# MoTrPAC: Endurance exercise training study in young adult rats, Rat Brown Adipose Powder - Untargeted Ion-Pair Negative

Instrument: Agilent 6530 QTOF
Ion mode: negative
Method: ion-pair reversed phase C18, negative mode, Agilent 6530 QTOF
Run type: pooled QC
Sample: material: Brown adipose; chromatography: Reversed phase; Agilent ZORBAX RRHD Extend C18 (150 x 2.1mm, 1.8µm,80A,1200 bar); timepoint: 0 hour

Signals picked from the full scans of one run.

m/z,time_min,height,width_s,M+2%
895.057,13.44,2.2e3,18,-
437.007,13.44,2.0e3,9,-
769.215,13.46,9.1e3,5,-
854.193,13.46,6.3e3,5,-
939.171,13.46,5.8e3,5,-
892.211,13.46,5.3e3,6,-
643.033,13.46,4.8e3,43,-
647.032,13.46,4.6e3,52,-
1024.148,13.46,4.3e3,6,-
563.025,13.46,3.8e3,53,-
1109.125,13.46,3.5e3,6,-
1194.105,13.46,2.7e3,5,-
598.031,13.46,2.6e3,22,-
748.043,13.46,2.4e3,16,-
788.050,13.46,2.4e3,24,-
568.017,13.46,2.0e3,32,-
755.043,13.47,5.4e3,44,-
765.043,13.47,5.1e3,42,-
791.044,13.47,4.7e3,47,90
689.036,13.47,4.7e3,47,-
805.048,13.47,4.4e3,38,-
703.039,13.47,4.2e3,50,-
555.353,13.47,4.1e3,5,-
801.050,13.47,3.9e3,11,-
879.069,13.47,3.2e3,7,-
861.055,13.47,2.8e3,51,-
883.056,13.47,2.7e3,29,-
612.032,13.47,2.7e3,21,-
630.036,13.47,2.6e3,32,-
871.066,13.47,2.5e3,22,96
901.058,13.47,2.2e3,24,-
715.038,13.49,5.9e3,45,-
741.039,13.49,5.5e3,53,-
759.039,13.49,5.3e3,46,-
615.028,13.49,5.1e3,54,-
767.045,13.49,4.7e3,44,-
735.043,13.49,4.6e3,45,-
573.015,13.49,4.2e3,29,-
827.049,13.49,3.9e3,27,-
835.058,13.49,3.3e3,18,-
513.008,13.49,2.9e3,22,-
640.037,13.49,2.8e3,22,-
656.038,13.49,2.7e3,27,-
859.048,13.49,2.5e3,28,-
610.029,13.49,2.5e3,20,-
804.047,13.49,2.4e3,18,-
788.061,13.49,2.1e3,8,-
316.921,13.51,7.8e3,53,-
695.032,13.51,5.7e3,50,96
651.029,13.51,5.7e3,53,-
707.037,13.51,5.6e3,47,-
645.029,13.51,5.3e3,51,-
719.034,13.51,5.2e3,49,-
679.036,13.51,5.1e3,30,-
657.033,13.51,5.1e3,47,-
757.040,13.51,4.9e3,46,-
783.055,13.51,4.9e3,37,-
773.044,13.51,4.9e3,45,-
781.045,13.51,4.8e3,40,-
749.044,13.51,4.7e3,49,-
807.051,13.51,4.7e3,29,-
705.030,13.51,4.6e3,27,-
599.021,13.51,4.3e3,56,-
611.030,13.51,4.1e3,53,-
653.031,13.51,4.0e3,43,-
623.029,13.51,3.9e3,12,-
547.016,13.51,3.9e3,18,-
809.045,13.51,3.9e3,44,-
815.050,13.51,3.8e3,54,-
571.015,13.51,3.7e3,22,-
819.052,13.51,3.3e3,30,-
541.015,13.51,3.3e3,17,-
855.057,13.51,3.2e3,34,-
527.013,13.51,3.1e3,22,-
674.045,13.51,3.0e3,29,-
849.055,13.51,3.0e3,23,-
628.034,13.51,2.9e3,38,-
594.027,13.51,2.3e3,17,-
885.068,13.51,2.2e3,34,-
592.026,13.51,2.1e3,20,-
618.030,13.51,2.0e3,14,-
677.032,13.52,5.9e3,44,-
733.038,13.52,5.8e3,48,-
725.039,13.52,5.7e3,28,-
665.033,13.52,5.2e3,45,95
789.044,13.52,4.9e3,46,-
737.041,13.52,4.9e3,51,102
681.028,13.52,4.8e3,53,-
753.043,13.52,4.7e3,45,-
629.029,13.52,4.6e3,57,-
795.046,13.52,4.2e3,41,-
797.048,13.52,4.2e3,50,-
817.050,13.52,4.2e3,45,-
811.050,13.52,4.0e3,50,-
837.050,13.52,3.7e3,44,-
821.051,13.52,3.7e3,32,-
825.051,13.52,3.7e3,47,-
833.054,13.52,3.4e3,25,-
521.014,13.52,3.3e3,16,-
843.054,13.52,3.3e3,38,-
533.014,13.52,3.3e3,18,-
525.012,13.52,3.1e3,26,-
853.051,13.52,3.1e3,47,-
770.051,13.52,2.7e3,35,-
638.036,13.52,2.7e3,32,-
871.053,13.52,2.7e3,32,-
718.047,13.52,2.6e3,18,-
714.044,13.52,2.5e3,26,-
889.063,13.52,2.1e3,19,-
905.068,13.52,2.0e3,11,-
527.297,13.54,9.3e3,5,-
619.026,13.54,5.6e3,47,-
713.031,13.54,5.5e3,46,-
745.034,13.54,5.3e3,48,104
635.025,13.54,4.6e3,62,-
685.034,13.54,4.1e3,47,-
603.031,13.54,4.0e3,41,-
575.023,13.54,3.9e3,28,-
642.043,13.54,3.1e3,14,-
670.033,13.54,3.0e3,41,-
491.003,13.54,2.8e3,18,-
464.302,13.56,7.4e3,5,-
326.122,13.56,6.0e3,6,-
761.043,13.56,5.4e3,47,-
709.036,13.56,5.3e3,52,-
637.023,13.56,5.2e3,45,-
673.033,13.56,5.2e3,49,-
661.033,13.56,5.0e3,47,99
691.035,13.56,4.8e3,55,-
763.038,13.56,4.1e3,54,-
799.048,13.56,4.0e3,44,-
688.039,13.56,3.4e3,40,-
744.045,13.56,3.2e3,43,-
539.009,13.56,3.1e3,19,-
786.055,13.56,3.0e3,22,-
760.045,13.56,3.0e3,23,-
734.055,13.56,2.8e3,8,-
648.039,13.56,2.4e3,7,-
131.945,13.56,2.0e3,24,-
469.006,13.56,2.0e3,21,-
777.040,13.57,5.1e3,47,-
711.037,13.57,5.0e3,48,-
605.014,13.57,4.7e3,22,-
593.022,13.57,3.9e3,19,-
829.051,13.57,3.5e3,43,-
658.039,13.57,3.1e3,28,-
682.034,13.57,3.1e3,42,-
804.056,13.57,3.1e3,22,-
736.050,13.57,3.0e3,35,-
656.048,13.57,2.9e3,33,-
766.047,13.57,2.8e3,21,-
716.040,13.57,2.7e3,30,-
541.006,13.57,2.7e3,16,-
493.008,13.57,2.1e3,11,-
323.148,13.57,2.1e3,4,-
683.033,13.59,6.3e3,36,-
727.034,13.59,6.2e3,49,-
771.044,13.59,5.5e3,45,-
510.129,13.59,5.4e3,5,-
775.043,13.59,5.2e3,43,-
813.049,13.59,4.1e3,43,-
722.045,13.59,3.2e3,48,-
700.037,13.59,3.0e3,23,-
841.058,13.59,2.9e3,22,-
684.030,13.59,2.6e3,9,-
768.057,13.59,2.5e3,11,-
620.027,13.59,2.3e3,8,-
838.060,13.59,2.3e3,30,-
893.064,13.59,2.1e3,22,-
844.063,13.59,1.9e3,15,-
787.046,13.61,5.9e3,40,-
701.032,13.61,5.8e3,40,-
743.041,13.61,5.6e3,49,-
729.037,13.61,5.5e3,44,-
669.027,13.61,5.3e3,39,-
769.043,13.61,5.1e3,47,-
731.036,13.61,4.8e3,37,-
671.040,13.61,4.5e3,19,-
717.037,13.61,4.4e3,55,-
779.045,13.61,4.3e3,51,-
532.111,13.61,3.8e3,5,-
617.085,13.61,3.2e3,6,-
551.013,13.61,3.1e3,18,-
676.041,13.61,3.0e3,49,-
808.055,13.61,2.9e3,42,-
872.039,13.61,2.6e3,5,-
559.015,13.61,2.5e3,17,-
867.059,13.61,2.5e3,35,-
836.056,13.61,2.4e3,31,-
693.036,13.62,5.4e3,38,-
705.040,13.62,4.7e3,34,-
823.052,13.62,4.2e3,33,-
623.019,13.62,4.0e3,14,-
591.016,13.62,4.0e3,16,-
473.267,13.62,3.2e3,6,-
646.035,13.62,3.1e3,37,-
644.037,13.62,3.0e3,18,-
648.028,13.62,3.0e3,22,-
664.033,13.62,3.0e3,56,-
756.048,13.62,2.8e3,45,-
764.047,13.62,2.7e3,37,-
790.045,13.62,2.6e3,23,-
750.048,13.62,2.5e3,51,-
782.052,13.62,2.2e3,31,-
471.001,13.62,2.1e3,9,-
803.050,13.64,4.2e3,31,-
772.052,13.64,3.1e3,36,-
758.048,13.64,2.9e3,40,-
790.055,13.64,2.9e3,37,-
800.059,13.64,2.7e3,23,-
802.057,13.64,2.5e3,26,-
650.025,13.64,2.4e3,22,-
875.069,13.64,2.4e3,10,-
664.354,13.64,2.3e3,8,-
864.062,13.64,2.1e3,32,-
846.057,13.64,2.0e3,6,-
584.019,13.64,2.0e3,10,-
1081.718,13.66,7.8e3,18,-
725.034,13.66,5.8e3,17,-
721.041,13.66,4.8e3,37,-
445.198,13.66,4.0e3,5,-
708.043,13.66,3.4e3,48,-
680.038,13.66,3.2e3,49,-
581.015,13.66,3.1e3,9,-
776.049,13.66,2.9e3,38,-
714.037,13.66,2.9e3,19,-
519.006,13.66,2.7e3,24,-
622.030,13.66,2.4e3,14,-
814.049,13.66,2.2e3,8,-
822.055,13.66,2.1e3,27,-
866.069,13.66,2.0e3,26,-
751.040,13.67,4.9e3,47,-
633.022,13.67,4.5e3,18,-
785.053,13.67,3.9e3,20,-
748.044,13.67,3.4e3,31,-
869.064,13.67,3.3e3,25,-
730.044,13.67,3.3e3,48,-
678.041,13.67,3.2e3,43,-
589.015,13.67,3.2e3,20,-
694.037,13.67,3.0e3,19,-
698.045,13.67,2.9e3,42,-
531.012,13.67,2.7e3,22,-
806.055,13.67,2.7e3,44,-
834.056,13.67,2.7e3,20,-
810.052,13.67,2.5e3,45,-
816.059,13.67,2.4e3,41,-
495.004,13.67,2.4e3,14,-
529.009,13.67,2.4e3,18,-
812.051,13.67,2.2e3,8,-
828.060,13.67,2.2e3,52,-
842.057,13.67,2.0e3,54,-
362.158,13.69,7.5e3,6,-
359.185,13.69,4.5e3,6,-
643.024,13.69,4.1e3,21,-
734.045,13.69,3.7e3,27,-
740.045,13.69,3.4e3,41,-
577.014,13.69,3.3e3,17,-
766.058,13.69,3.2e3,25,-
694.043,13.69,3.1e3,36,-
666.030,13.69,3.1e3,19,-
561.017,13.69,3.1e3,17,-
672.044,13.69,3.0e3,47,-
430.291,13.69,3.0e3,7,-
826.041,13.69,2.9e3,41,-
678.032,13.69,2.9e3,10,-
794.053,13.69,2.8e3,34,-
716.046,13.69,2.8e3,24,-
818.055,13.69,2.8e3,46,-
774.051,13.69,2.5e3,45,-
459.091,13.69,2.4e3,4,-
796.052,13.69,2.2e3,37,-
1166.696,13.71,6.2e3,16,-
712.042,13.71,3.0e3,27,-
706.038,13.71,3.0e3,8,-
710.041,13.71,3.0e3,44,-
692.044,13.71,3.0e3,50,-
563.012,13.71,3.0e3,20,-
704.043,13.71,3.0e3,47,-
762.046,13.71,2.5e3,14,-
812.036,13.71,2.5e3,6,-
784.051,13.71,2.4e3,21,-
830.066,13.71,2.0e3,28,-
588.018,13.71,1.9e3,9,-
655.021,13.72,4.4e3,12,-
724.040,13.72,3.6e3,34,-
728.044,13.72,3.4e3,46,-
754.054,13.72,2.8e3,24,-
668.018,13.72,2.2e3,18,-
865.059,13.72,2.1e3,12,-
636.022,13.72,2.1e3,19,-
828.049,13.72,2.1e3,16,-
604.026,13.72,2.1e3,19,-
231.943,13.74,5.8e3,94,-
742.047,13.74,3.2e3,17,-
662.021,13.74,3.0e3,9,-
611.020,13.74,3.0e3,16,-
792.052,13.74,2.9e3,36,-
798.051,13.74,2.7e3,45,-
870.064,13.74,2.6e3,50,-
780.059,13.74,2.5e3,5,-
565.011,13.74,2.5e3,12,-
750.060,13.74,2.1e3,11,-
852.062,13.74,2.1e3,45,-
537.343,13.76,7.8e3,5,-
788.054,13.76,3.2e3,19,-
718.037,13.76,2.6e3,20,-
918.226,13.76,2.2e3,8,-
473.226,13.76,2.1e3,6,-
62.988,13.76,2.0e3,9,-
618.028,13.76,1.9e3,10,-
1019.702,13.77,8.9e3,4,-
868.064,13.77,4.5e3,58,-
515.314,13.77,4.3e3,4,-
525.342,13.77,3.8e3,5,-
796.495,13.77,3.6e3,5,-
141.017,13.77,3.1e3,13,-
835.051,13.77,3.0e3,13,-
712.412,13.77,2.6e3,7,-
756.058,13.77,2.5e3,8,-
832.061,13.77,2.1e3,30,-
660.040,13.77,2.1e3,7,-
838.543,13.79,7.6e3,5,-
255.160,13.79,4.2e3,10,-
782.480,13.79,3.8e3,5,-
621.363,13.79,3.0e3,4,-
858.060,13.79,2.0e3,42,-
323.187,13.81,3.1e3,4,-
601.012,13.81,2.7e3,14,-
700.036,13.81,2.1e3,12,-
964.269,13.82,4.4e3,7,-
728.034,13.82,2.9e3,15,-
820.058,13.82,2.5e3,29,-
812.050,13.82,2.4e3,8,-
758.055,13.82,2.3e3,9,-
644.025,13.82,2.2e3,11,-
862.062,13.82,2.0e3,22,-
623.010,13.84,3.1e3,14,-
809.041,13.84,2.6e3,11,-
607.011,13.84,2.5e3,10,-
784.061,13.84,2.4e3,14,-
498.290,13.86,7.3e3,5,-
496.305,13.86,6.2e3,7,-
988.269,13.86,4.4e3,7,-
735.036,13.86,2.8e3,9,-
778.039,13.86,2.7e3,13,-
742.040,13.86,2.6e3,15,-
911.004,13.86,2.2e3,9,-
680.023,13.86,2.1e3,11,-
986.251,13.86,2.0e3,7,-
593.010,13.86,2.0e3,10,-
659.021,13.87,3.1e3,7,-
772.054,13.87,2.6e3,14,-
581.011,13.87,2.6e3,12,-
493.329,13.87,2.4e3,4,-
530.998,13.87,2.3e3,6,-
678.035,13.87,2.1e3,7,-
794.047,13.87,2.0e3,17,-
996.740,13.89,9.5e3,17,-
287.121,13.89,9.4e3,5,-
407.279,13.89,3.9e3,4,-
514.361,13.89,2.9e3,4,-
492.258,13.89,2.6e3,5,-
473.220,13.89,2.5e3,15,-
628.031,13.89,2.0e3,10,-
131.945,13.89,2.0e3,12,-
551.005,13.89,2.0e3,10,-
1123.002,13.91,3.4e3,26,-
854.061,13.91,2.2e3,34,-
804.065,13.91,2.1e3,7,-
698.021,13.91,2.0e3,7,-
475.283,13.92,5.2e3,5,-
426.260,13.92,3.5e3,5,-
727.028,13.92,3.0e3,11,-
719.020,13.92,2.9e3,8,-
647.013,13.92,2.5e3,11,-
673.014,13.92,2.4e3,12,-
829.046,13.92,2.0e3,11,-
1143.050,13.92,2.0e3,15,-
1151.051,13.94,2.0e3,11,-
499.288,13.96,9.5e3,6,-
1085.061,13.96,2.3e3,11,-
490.238,13.96,2.1e3,4,-
745.170,13.96,2.1e3,4,-
724.028,13.96,2.0e3,10,-
498.290,13.97,9.1e3,7,-
583.268,13.97,2.7e3,4,-
660.194,13.97,2.2e3,4,-
496.310,13.97,2.2e3,8,-
739.028,13.97,2.1e3,11,-
1170.064,13.97,2.0e3,11,-
1143.062,13.97,2.0e3,14,-
411.250,13.99,7.8e3,6,-
953.043,13.99,4.3e3,36,-
920.242,13.99,3.9e3,6,-
1055.051,13.99,2.2e3,17,-
1109.058,13.99,2.0e3,13,-
1181.063,13.99,1.9e3,5,-
401.337,14.01,3.0e3,5,-
467.286,14.01,2.7e3,26,-
1127.053,14.01,2.1e3,13,-
